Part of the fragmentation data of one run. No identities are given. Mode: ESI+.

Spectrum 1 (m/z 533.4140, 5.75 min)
101.061 12
111.120 12
135.121 32
153.130 100
154.133 18
163.152 91
171.142 38
181.162 82
182.164 19
199.175 58

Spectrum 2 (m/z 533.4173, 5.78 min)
135.120 42
153.132 100
154.134 12
163.152 74
164.155 12
171.143 49
181.163 94
182.169 13
199.174 49
200.174 12

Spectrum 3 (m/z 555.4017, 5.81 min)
169.050 20
187.057 11
211.134 94
239.163 39
357.194 81
385.223 22
386.229 19
409.295 100
410.297 39
411.295 10

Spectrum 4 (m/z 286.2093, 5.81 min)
146.061 21
147.070 25
175.065 100
176.071 18
184.079 18
186.062 90
187.067 18
188.075 25
200.087 18
284.201 15

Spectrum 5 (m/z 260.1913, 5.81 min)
147.072 66
159.081 29
175.062 100
177.073 27
184.070 23
186.054 28
188.073 23
244.171 26
245.183 23
258.155 30

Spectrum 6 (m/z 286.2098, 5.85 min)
147.070 16
174.060 12
175.067 100
176.072 22
184.079 21
186.059 81
187.061 13
188.076 46
207.095 13
211.095 11

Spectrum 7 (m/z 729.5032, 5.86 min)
221.150 18
315.111 41
333.112 15
401.319 13
437.329 100
438.331 20
554.599 15
583.396 15
591.552 12
686.442 12

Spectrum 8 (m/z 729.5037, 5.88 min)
239.163 24
315.108 100
333.126 14
437.324 48
438.330 44
531.276 43
532.282 10
583.380 33
685.436 15
686.434 20

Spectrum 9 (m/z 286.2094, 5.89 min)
146.061 11
147.064 15
159.068 14
175.064 39
176.073 12
184.078 24
186.060 100
187.060 17
189.081 15
202.089 16

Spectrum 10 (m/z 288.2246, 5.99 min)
159.073 15
162.061 20
174.057 24
175.064 100
176.074 19
186.058 58
187.059 19
188.074 30
198.095 15
286.186 83

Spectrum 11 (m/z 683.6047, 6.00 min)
157.117 9
257.080 7
322.676 9
325.269 6
352.319 7
353.271 100
354.277 13
355.261 9
512.250 9
679.416 5

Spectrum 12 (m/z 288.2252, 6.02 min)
117.066 8
147.076 8
159.064 14
174.061 13
175.066 58
176.078 10
186.060 54
188.074 14
202.090 22
286.186 100

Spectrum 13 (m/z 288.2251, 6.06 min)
146.058 13
159.069 12
175.065 55
176.069 23
186.063 58
187.056 11
188.074 14
200.073 9
223.115 10
286.183 100

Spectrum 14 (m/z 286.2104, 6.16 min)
146.061 23
147.080 16
156.837 14
175.068 100
186.061 83
187.063 23
188.077 33
192.085 13
200.078 26
214.162 19

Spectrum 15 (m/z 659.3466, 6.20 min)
175.135 60
260.176 56
286.191 92
307.035 60
479.229 48
495.265 100
582.228 65
637.320 44

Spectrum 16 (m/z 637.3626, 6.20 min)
147.120 19
295.102 8
337.026 50
393.091 26
394.085 11
469.121 7
525.182 29
526.190 9
581.246 100
582.246 38

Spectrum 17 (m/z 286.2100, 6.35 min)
147.070 38
159.072 42
175.063 96
185.083 22
186.059 100
188.072 44
198.091 21
202.086 36
272.201 22
273.207 37

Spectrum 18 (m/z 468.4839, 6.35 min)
239.150 10
241.047 8
301.210 9
311.298 29
312.304 8
328.330 14
340.985 12
368.353 100
369.358 16
371.181 8

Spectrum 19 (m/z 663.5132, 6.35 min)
383.145 25
384.142 12
439.203 57
495.265 100
496.269 25
497.276 13
551.338 68
607.393 36
608.388 11
661.461 11

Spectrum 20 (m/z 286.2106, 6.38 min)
118.067 17
146.068 28
172.084 34
174.056 27
175.064 80
184.078 27
186.058 100
188.074 25
189.077 33
202.088 19

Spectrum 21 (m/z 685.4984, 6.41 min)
173.082 97
179.122 94
307.157 84
324.223 88
327.234 75
328.103 66
358.242 100
461.999 94
491.332 69
606.556 97

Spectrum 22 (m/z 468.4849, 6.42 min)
229.192 12
289.207 9
296.263 11
311.297 60
312.297 19
316.103 10
328.323 29
368.354 100
369.369 15
370.359 10

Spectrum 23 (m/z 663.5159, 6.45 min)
147.118 17
333.982 19
383.148 48
439.205 54
440.202 21
495.263 100
496.269 45
551.329 98
552.335 33
607.390 58

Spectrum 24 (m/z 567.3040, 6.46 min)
97.106 9
102.095 13
241.145 11
247.245 16
265.255 38
286.190 9
294.063 100
340.326 9
368.357 28
536.447 9

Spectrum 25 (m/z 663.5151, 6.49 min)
383.145 31
384.155 11
439.199 81
440.213 33
495.268 96
496.267 77
551.325 100
552.334 22
607.399 32
608.400 19

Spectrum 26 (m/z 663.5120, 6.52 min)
307.114 12
327.083 20
383.143 40
439.205 38
440.219 16
495.271 100
496.276 28
551.329 39
552.332 22
607.388 16

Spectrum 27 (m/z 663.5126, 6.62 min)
327.081 8
383.142 24
384.141 12
439.205 45
495.270 100
496.272 26
551.329 72
552.326 17
607.394 27
608.396 8

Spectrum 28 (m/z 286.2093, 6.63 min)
146.066 27
147.072 54
159.064 29
175.064 87
184.075 43
186.057 100
187.065 43
198.095 26
264.740 37
284.200 36

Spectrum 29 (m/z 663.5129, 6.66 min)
327.084 11
383.146 41
439.209 47
440.210 14
495.269 100
496.274 42
551.334 81
552.339 36
607.397 34
608.403 15

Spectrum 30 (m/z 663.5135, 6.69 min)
383.148 39
384.151 8
439.208 43
440.209 12
495.270 100
496.276 40
551.331 83
552.332 23
607.392 21
608.389 12

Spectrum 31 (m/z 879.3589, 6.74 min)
116.056 13
172.119 24
217.111 29
286.040 7
471.109 100
472.105 14
473.104 38
474.107 6

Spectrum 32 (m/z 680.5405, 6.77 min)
439.212 33
440.217 29
495.269 67
496.273 28
551.325 100
552.334 19
607.399 80
608.394 40
663.441 49
664.455 19

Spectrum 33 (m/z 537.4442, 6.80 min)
158.069 75
218.126 100
258.155 58
371.293 64
515.169 69

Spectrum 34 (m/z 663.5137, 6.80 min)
383.144 21
384.148 12
439.205 52
440.211 13
495.268 100
496.278 14
551.336 54
552.335 22
607.392 31
608.397 8

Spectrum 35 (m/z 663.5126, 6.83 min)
327.082 22
383.141 31
439.207 65
440.211 19
495.265 100
496.271 30
551.329 86
552.336 23
607.393 27
608.399 21

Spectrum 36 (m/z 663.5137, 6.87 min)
327.084 17
383.146 37
384.145 9
439.207 79
440.208 19
495.270 100
496.277 43
551.334 80
552.336 33
607.396 38

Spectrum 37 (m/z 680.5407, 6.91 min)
227.210 10
327.080 26
363.147 16
439.208 68
495.270 100
496.263 16
551.331 57
552.331 36
607.400 55
663.461 27

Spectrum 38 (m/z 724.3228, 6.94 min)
683.239 20
684.247 5
685.239 11
685.444 100
686.233 5
686.451 24

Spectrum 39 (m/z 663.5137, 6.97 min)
327.088 16
383.151 43
439.213 57
440.210 26
495.273 100
496.275 37
551.336 79
552.342 22
607.401 29
608.406 13

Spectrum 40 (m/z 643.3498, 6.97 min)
147.089 69
241.189 66
283.270 100
288.226 75
312.244 59
316.233 72
537.786 59
566.284 59
640.433 75
641.708 91

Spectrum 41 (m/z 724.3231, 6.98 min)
495.267 5
667.206 5
683.242 27
684.250 10
685.239 12
685.447 100
686.450 27

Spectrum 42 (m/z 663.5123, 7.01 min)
383.145 21
384.157 12
439.205 51
495.269 100
496.271 24
551.330 44
552.338 24
553.344 13
607.398 35
608.393 12

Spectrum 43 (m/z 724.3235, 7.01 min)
683.233 16
685.237 9
685.440 100
686.447 35

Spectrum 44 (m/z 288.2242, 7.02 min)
134.063 11
147.071 24
175.068 51
176.074 13
185.084 11
186.061 54
188.077 15
190.086 12
192.068 12
286.187 100

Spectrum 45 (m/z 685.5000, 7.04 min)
173.083 81
288.200 56
335.067 61
452.256 88
495.353 61
496.702 59
621.609 56
637.104 100
641.084 73
643.311 54

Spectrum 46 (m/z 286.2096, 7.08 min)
146.061 29
155.078 12
172.078 35
174.057 15
175.068 65
186.057 100
187.060 19
188.074 23
200.075 19
202.087 16

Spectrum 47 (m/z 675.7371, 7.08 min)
97.102 13
142.120 25
151.150 13
200.172 13
203.178 13
303.303 22
321.313 31
338.340 100
339.341 29
537.402 31

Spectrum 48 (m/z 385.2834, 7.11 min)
102.015 23
118.977 5
160.999 62
162.995 8
273.125 100
274.127 16
275.117 11

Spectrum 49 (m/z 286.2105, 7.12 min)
146.060 20
175.068 60
176.067 22
186.060 100
187.060 43
188.072 33
198.091 18
200.073 17
202.087 16
212.021 15

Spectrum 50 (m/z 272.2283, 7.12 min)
158.058 21
159.073 100
168.079 23
172.076 76
175.065 17
184.077 63
185.081 54
188.072 18
214.152 17
270.187 63

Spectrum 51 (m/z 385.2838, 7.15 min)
102.014 19
118.976 4
160.996 61
162.994 4
273.122 100
274.124 10
275.117 6

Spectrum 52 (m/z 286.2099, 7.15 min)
146.063 11
147.072 17
159.070 15
160.077 13
174.055 16
175.066 67
176.071 9
186.056 100
188.072 30
202.090 12

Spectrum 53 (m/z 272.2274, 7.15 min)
130.069 13
147.070 17
158.064 16
159.068 98
172.073 35
173.077 12
184.077 66
185.083 49
186.091 19
270.187 100

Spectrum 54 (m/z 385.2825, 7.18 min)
84.982 6
102.017 42
118.977 26
160.996 100
162.019 14
175.008 6
231.099 11
273.123 99
274.123 26
275.120 19

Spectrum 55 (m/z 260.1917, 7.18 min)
146.064 48
159.069 42
175.063 100
176.068 47
186.060 41
187.052 16
188.072 20
189.079 25
201.085 25
258.150 34

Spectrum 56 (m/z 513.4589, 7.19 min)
145.099 71
172.122 67
226.948 87
260.168 71
261.132 47
280.183 53
373.000 80
465.319 76
471.126 100
510.388 49

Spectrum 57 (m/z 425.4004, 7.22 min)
173.084 5
331.300 5
357.158 5
393.290 6
394.281 5
402.712 5
407.307 12
408.283 6
422.312 6
423.328 100

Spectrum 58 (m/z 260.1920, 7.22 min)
146.060 44
147.070 45
159.062 22
168.180 14
175.067 100
176.068 43
186.087 22
187.066 15
188.075 51
258.158 33

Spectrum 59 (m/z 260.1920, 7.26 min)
119.075 9
130.078 10
146.065 15
147.068 36
175.066 100
188.078 25
189.085 9
200.086 15
214.116 12
258.163 15

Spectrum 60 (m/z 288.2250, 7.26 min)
146.065 13
147.073 20
175.066 63
176.070 13
186.060 72
187.061 15
188.070 27
189.079 14
201.086 10
286.184 100

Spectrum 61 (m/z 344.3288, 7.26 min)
84.074 14
185.162 14
216.107 16
231.162 19
244.180 25
246.192 19
288.261 15
314.247 34
328.266 100
329.275 45

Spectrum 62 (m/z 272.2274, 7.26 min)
159.071 30
172.081 28
173.077 40
175.068 27
176.082 19
184.078 100
185.085 26
226.125 19
228.137 16
270.196 62

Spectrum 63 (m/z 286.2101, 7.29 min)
132.048 7
146.060 13
147.070 6
158.061 7
175.066 78
177.081 8
186.057 100
188.078 17
190.086 7
202.088 12

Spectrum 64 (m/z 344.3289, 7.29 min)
130.034 78
229.164 42
258.175 58
288.244 38
314.248 35
324.213 64
328.270 75
329.275 100
342.235 33

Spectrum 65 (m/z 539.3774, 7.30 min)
231.011 11
266.965 7
272.976 8
299.091 8
441.217 7
493.413 6
497.282 100
498.282 24
499.299 11
537.413 7

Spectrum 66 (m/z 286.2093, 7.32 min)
146.061 42
147.075 36
159.074 33
175.067 61
184.079 23
186.059 100
187.060 63
188.073 57
198.100 31
282.043 20

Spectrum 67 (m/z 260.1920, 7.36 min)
146.066 8
147.082 9
159.064 9
162.068 8
175.065 100
176.072 11
186.060 18
187.065 9
188.068 28
258.148 14

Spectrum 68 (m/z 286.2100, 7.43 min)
146.061 13
147.072 33
172.070 15
175.060 68
186.055 100
187.064 22
188.076 27
198.086 15
202.080 16
272.207 15

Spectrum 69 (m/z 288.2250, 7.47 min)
146.069 15
147.074 35
159.072 11
160.071 13
175.067 36
176.073 12
186.057 27
198.100 12
216.107 14
286.184 100

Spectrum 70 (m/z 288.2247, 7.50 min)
146.059 29
175.066 83
176.068 41
181.082 28
184.079 48
186.067 86
188.074 39
190.094 25
201.085 25
286.186 100

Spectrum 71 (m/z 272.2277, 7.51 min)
159.076 92
168.088 27
172.078 37
173.092 23
175.065 24
183.077 16
184.080 100
185.082 55
186.091 39
270.186 59

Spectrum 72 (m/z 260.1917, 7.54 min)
146.062 21
147.074 51
159.064 33
162.061 15
175.063 100
176.076 27
187.066 14
188.077 18
258.152 13

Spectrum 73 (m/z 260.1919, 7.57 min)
146.063 47
147.073 44
159.073 28
162.056 31
172.079 25
175.067 100
176.073 83
187.063 19
188.073 99
203.152 23

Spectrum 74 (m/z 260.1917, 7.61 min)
134.056 13
146.060 60
147.073 32
159.100 17
174.067 13
175.065 100
188.074 31
200.084 16
246.103 16
258.182 35

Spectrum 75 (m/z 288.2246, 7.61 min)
133.061 28
146.062 20
147.075 39
158.062 21
175.071 90
176.066 38
186.060 46
187.060 59
188.075 44
286.185 100

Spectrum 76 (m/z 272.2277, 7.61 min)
159.071 41
160.072 26
161.082 16
168.092 36
172.074 27
175.060 19
176.082 18
184.077 69
185.086 48
270.190 100

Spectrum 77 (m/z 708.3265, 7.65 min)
226.951 10
299.036 15
333.072 15
433.123 11
595.157 11
651.218 9
667.247 100
668.244 28
669.240 25
670.242 13

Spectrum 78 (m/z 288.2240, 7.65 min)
119.082 19
172.082 19
174.066 24
175.071 61
176.070 21
186.058 83
188.076 26
200.068 20
202.091 35
286.189 100

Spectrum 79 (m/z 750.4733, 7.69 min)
261.970 7
385.242 7
617.529 7
694.359 9
695.351 7
709.382 100
710.383 42
711.384 36
712.390 21
713.389 6

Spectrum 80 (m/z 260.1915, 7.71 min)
104.050 12
146.067 14
147.071 26
159.073 12
163.061 10
171.086 8
175.067 100
186.059 22
188.073 13
202.099 10

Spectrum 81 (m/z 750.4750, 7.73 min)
333.074 9
449.174 10
489.183 9
525.729 9
566.356 9
693.360 32
709.382 100
710.398 25
711.378 59
712.384 21

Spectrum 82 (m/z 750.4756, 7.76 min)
335.093 4
387.212 5
617.488 4
631.458 4
693.348 7
695.385 10
709.385 100
710.379 41
711.386 48
712.388 13

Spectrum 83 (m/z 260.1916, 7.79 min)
144.088 15
146.061 16
147.074 30
172.079 16
174.058 23
175.066 100
176.065 15
186.091 15
188.065 19
188.131 15

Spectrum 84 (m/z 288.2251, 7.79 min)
146.061 40
160.079 16
175.069 50
186.059 63
187.066 17
188.077 24
198.095 20
200.074 16
201.085 16
286.189 100

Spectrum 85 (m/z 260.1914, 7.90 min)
147.072 19
154.000 15
159.069 38
162.052 14
175.065 100
176.073 16
188.060 31
189.093 12
204.115 15
258.194 16

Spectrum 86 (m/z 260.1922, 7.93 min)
120.050 13
146.065 14
175.069 100
186.067 15
188.067 29
189.075 19
190.093 11
258.184 15

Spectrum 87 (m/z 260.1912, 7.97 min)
147.075 22
148.078 28
158.061 35
159.072 65
172.069 31
175.066 43
176.072 100
186.055 38
188.074 23
258.144 38

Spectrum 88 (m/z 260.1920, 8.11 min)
118.068 15
130.071 17
133.053 13
146.062 39
147.077 15
175.067 100
184.088 14
188.076 13
189.081 15
258.190 13

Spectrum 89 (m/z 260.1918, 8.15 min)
146.066 25
147.096 10
172.079 15
174.125 13
175.068 100
177.073 11
186.065 13
188.079 25
200.111 11
258.151 12

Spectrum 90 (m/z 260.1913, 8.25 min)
146.071 21
159.066 37
170.096 29
175.072 100
176.071 23
186.066 48
188.072 28
189.078 23
200.112 46
258.154 41

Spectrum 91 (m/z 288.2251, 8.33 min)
147.066 34
147.957 20
159.070 28
162.071 21
175.066 48
186.063 65
189.079 19
212.127 24
214.128 18
286.192 100

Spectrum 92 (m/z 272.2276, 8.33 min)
159.073 74
168.091 13
170.072 13
172.079 41
173.121 11
184.082 100
185.088 26
186.058 12
189.088 10
270.193 34

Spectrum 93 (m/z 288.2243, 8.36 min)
162.063 15
172.083 22
174.067 14
175.069 45
184.084 15
186.065 21
187.061 26
188.072 37
198.092 15
286.186 100

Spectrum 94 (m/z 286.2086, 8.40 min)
147.067 37
159.066 29
172.087 23
175.070 47
176.070 14
184.082 16
186.058 100
188.073 64
189.096 15
284.207 16

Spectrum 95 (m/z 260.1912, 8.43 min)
133.057 6
147.071 10
148.080 6
159.069 15
175.068 100
176.072 8
187.061 6
188.069 8
189.085 12
248.126 6

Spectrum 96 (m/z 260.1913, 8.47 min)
146.061 11
147.078 17
159.069 14
173.083 10
175.064 100
176.076 23
186.055 40
189.088 11
227.103 9
258.195 14

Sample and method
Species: Pseudomonas aeruginosa
MS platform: microTOF LC
This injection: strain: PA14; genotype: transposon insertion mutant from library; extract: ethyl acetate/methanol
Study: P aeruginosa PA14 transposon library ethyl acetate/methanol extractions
